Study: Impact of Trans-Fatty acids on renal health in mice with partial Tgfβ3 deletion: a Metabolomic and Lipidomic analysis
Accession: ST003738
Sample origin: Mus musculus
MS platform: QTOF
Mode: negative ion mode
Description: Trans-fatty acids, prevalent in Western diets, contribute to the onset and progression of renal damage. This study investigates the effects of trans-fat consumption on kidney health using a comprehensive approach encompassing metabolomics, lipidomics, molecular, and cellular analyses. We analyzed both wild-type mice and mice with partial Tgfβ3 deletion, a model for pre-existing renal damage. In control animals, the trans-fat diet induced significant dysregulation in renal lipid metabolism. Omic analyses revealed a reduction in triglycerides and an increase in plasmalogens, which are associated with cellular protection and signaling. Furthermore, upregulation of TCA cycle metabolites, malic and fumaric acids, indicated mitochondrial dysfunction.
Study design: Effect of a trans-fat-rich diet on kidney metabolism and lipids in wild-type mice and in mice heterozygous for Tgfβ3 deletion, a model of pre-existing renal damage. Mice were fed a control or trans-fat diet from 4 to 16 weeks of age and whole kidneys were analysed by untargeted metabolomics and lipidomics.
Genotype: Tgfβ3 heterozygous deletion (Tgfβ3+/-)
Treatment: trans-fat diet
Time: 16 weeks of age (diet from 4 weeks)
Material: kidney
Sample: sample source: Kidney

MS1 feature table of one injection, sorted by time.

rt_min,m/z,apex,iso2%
5.03,146.958,1.1e3,-
5.05,441.205,1.1e3,-
5.05,118.940,8.9e2,-
5.17,152.900,9.7e2,-
5.20,352.861,1.4e3,-
5.27,248.963,1.3e3,-
5.27,241.058,8.4e2,-
5.37,340.984,8.5e2,-
5.38,292.981,8.7e2,-
5.40,146.961,1.1e3,-
5.42,352.869,9.6e2,-
5.42,221.971,9.4e2,-
5.43,670.029,1.5e3,-
5.45,119.010,8.9e2,-
5.47,241.059,9.4e2,-
5.53,353.202,2.3e3,-
5.58,601.279,1.0e3,-
5.60,243.889,1.2e3,-
5.62,550.283,1.3e3,-
5.67,138.945,1.1e3,-
5.68,255.942,9.6e2,-
5.78,255.943,9.4e2,-
5.78,281.967,9.3e2,-
5.78,196.919,9.1e2,-
5.80,311.038,9.2e2,-
5.82,289.907,9.0e2,-
5.82,119.010,8.6e2,-
5.90,180.917,1.5e3,-
5.90,136.921,8.4e2,-
5.92,211.916,1.0e3,-
5.97,120.953,8.5e2,-
6.00,152.899,1.0e3,-
6.00,578.085,9.1e2,-
6.03,420.846,9.6e2,-
6.07,182.897,9.5e2,-
6.08,467.318,9.2e2,-
6.12,170.871,8.6e2,-
6.13,180.900,1.4e3,-
6.23,651.104,1.7e3,-
6.23,241.057,9.2e2,-
6.25,393.241,1.2e3,-
6.25,419.166,1.0e3,-
6.25,384.196,1.0e3,-
6.27,429.195,2.5e3,36
6.27,412.192,1.7e3,-
6.27,622.248,1.6e3,-
6.27,479.320,1.3e3,-
6.27,383.190,1.3e3,-
6.27,454.134,1.0e3,-
6.27,509.238,1.0e3,-
6.27,151.896,1.0e3,-
6.27,464.164,9.8e2,-
6.27,446.196,8.5e2,-
6.28,417.243,2.4e3,-
6.28,413.221,2.0e3,-
6.28,470.199,1.3e3,-
6.28,450.185,1.2e3,-
6.28,481.210,1.1e3,-
6.28,385.200,9.3e2,-
6.30,351.252,2.2e3,-
6.30,431.260,1.5e3,-
6.32,652.103,9.7e2,-
6.32,488.244,8.8e2,-
6.37,607.041,1.6e3,-
6.37,94.918,1.0e3,-
6.38,114.949,9.1e2,-
6.40,182.954,8.4e2,-
6.42,235.926,2.0e3,-
6.47,151.894,9.9e2,-
6.50,281.966,9.4e2,-
6.50,209.928,9.2e2,-
6.52,299.028,1.2e3,-
6.52,241.058,9.2e2,-
6.53,283.010,8.6e2,-
6.60,225.005,1.2e3,-
6.62,182.897,8.6e2,-
6.65,202.929,9.2e2,-
6.75,671.030,1.0e3,-
6.80,176.955,8.5e2,-
6.82,256.953,1.6e3,-
6.82,420.845,8.7e2,-
6.82,184.877,8.4e2,-
6.85,149.908,1.7e3,-
6.85,120.939,8.5e2,-
6.87,185.884,1.3e3,-
6.90,281.967,9.2e2,-
6.97,329.958,1.4e3,-
7.02,176.957,8.7e2,-
7.05,292.982,9.1e2,-
7.10,255.944,9.0e2,-
7.22,377.948,8.7e2,-
7.25,256.934,1.4e3,-
7.25,118.940,9.2e2,-
7.27,182.897,8.4e2,-
7.28,270.971,2.8e3,-
7.30,140.900,1.0e3,-
7.30,504.067,8.4e2,-
7.35,262.859,1.2e3,-
7.38,180.917,1.5e3,-
7.38,170.871,9.1e2,-
7.42,281.970,9.1e2,-
7.43,235.926,2.0e3,-
7.43,357.027,1.8e3,-
7.43,168.989,8.8e2,-
7.45,282.011,1.7e3,-
7.62,151.895,1.0e3,-
7.65,255.942,1.1e3,-
7.68,237.020,1.1e3,-
7.70,239.905,1.7e3,-
7.72,727.119,8.7e2,-
7.75,201.896,8.9e2,-
7.75,377.947,8.5e2,-
7.78,726.121,1.2e3,-
7.82,736.519,1.6e3,22
7.85,241.059,9.4e2,-
7.90,597.011,9.2e2,-
7.92,340.985,9.5e2,-
7.93,235.927,1.9e3,-
7.95,283.008,1.1e3,-
8.02,699.123,9.1e2,-
8.03,522.993,1.1e3,-
8.05,221.948,1.9e3,-
8.07,301.932,1.3e3,-
8.13,700.124,9.3e2,-
8.13,119.947,9.2e2,-
8.13,221.976,8.5e2,-
8.17,402.976,9.7e2,-
8.18,523.989,1.2e3,-
8.20,146.962,1.5e3,-
8.20,225.917,1.3e3,-
8.22,206.988,3.0e3,-
8.22,725.122,1.6e3,-
8.22,352.860,1.6e3,-
8.25,175.961,9.6e2,-
8.27,746.046,1.4e3,-
8.27,176.953,9.5e2,-
8.30,363.928,1.3e3,-
8.32,401.975,9.9e2,-
8.33,744.048,1.8e3,-
8.37,255.942,1.1e3,-
8.38,160.987,8.5e2,-
8.40,281.968,1.1e3,-
8.45,755.078,1.7e3,-
8.45,756.076,1.4e3,-
8.45,747.045,9.1e2,-
8.47,320.887,1.5e3,-
8.52,745.048,1.1e3,-
8.57,598.008,9.8e2,-
8.62,61.989,1.1e3,-
8.65,352.860,1.5e3,-
8.65,289.907,1.1e3,-
8.68,164.929,1.7e3,-
8.68,420.845,1.1e3,-
8.68,365.922,8.5e2,-
8.75,291.884,1.0e3,-
8.77,255.944,1.0e3,-
8.77,176.955,9.3e2,-
8.78,672.027,1.2e3,-
8.80,248.080,1.0e3,-
8.83,330.953,1.8e3,-
8.85,241.059,8.6e2,-
8.87,206.988,3.1e3,-
8.93,448.976,1.3e3,-
8.93,146.962,1.3e3,-
8.98,176.951,1.1e3,-
9.02,374.955,2.4e3,-
9.02,956.979,1.6e3,-
9.02,68.996,1.0e3,-
9.03,259.022,8.6e2,-
9.05,596.010,1.7e3,-
9.05,152.902,9.2e2,-
9.07,311.962,9.2e2,-
9.10,331.028,9.0e2,-
9.13,376.951,1.2e3,-
9.17,799.140,9.2e2,-
9.18,449.971,1.8e3,-
9.20,299.936,3.1e3,-
9.25,521.992,2.2e3,-
9.25,255.941,9.3e2,-
9.28,119.947,8.4e2,-
9.30,819.069,9.1e2,-
9.32,948.989,2.5e3,-
9.32,820.064,1.0e3,-
9.35,225.005,1.1e3,-
9.40,299.027,1.5e3,-
9.40,916.618,1.2e3,-
9.42,560.215,2.6e3,-
9.42,546.189,2.1e3,110
9.42,564.251,1.6e3,-
9.42,269.131,1.5e3,-
9.42,531.239,1.3e3,-
9.42,94.919,1.0e3,-
9.42,150.963,1.0e3,-
9.42,174.878,1.0e3,-
9.42,562.297,9.4e2,-
9.42,563.332,8.7e2,-
9.43,486.277,2.5e3,-
9.43,514.276,2.2e3,-
9.43,495.324,1.6e3,-
9.43,554.223,1.4e3,-
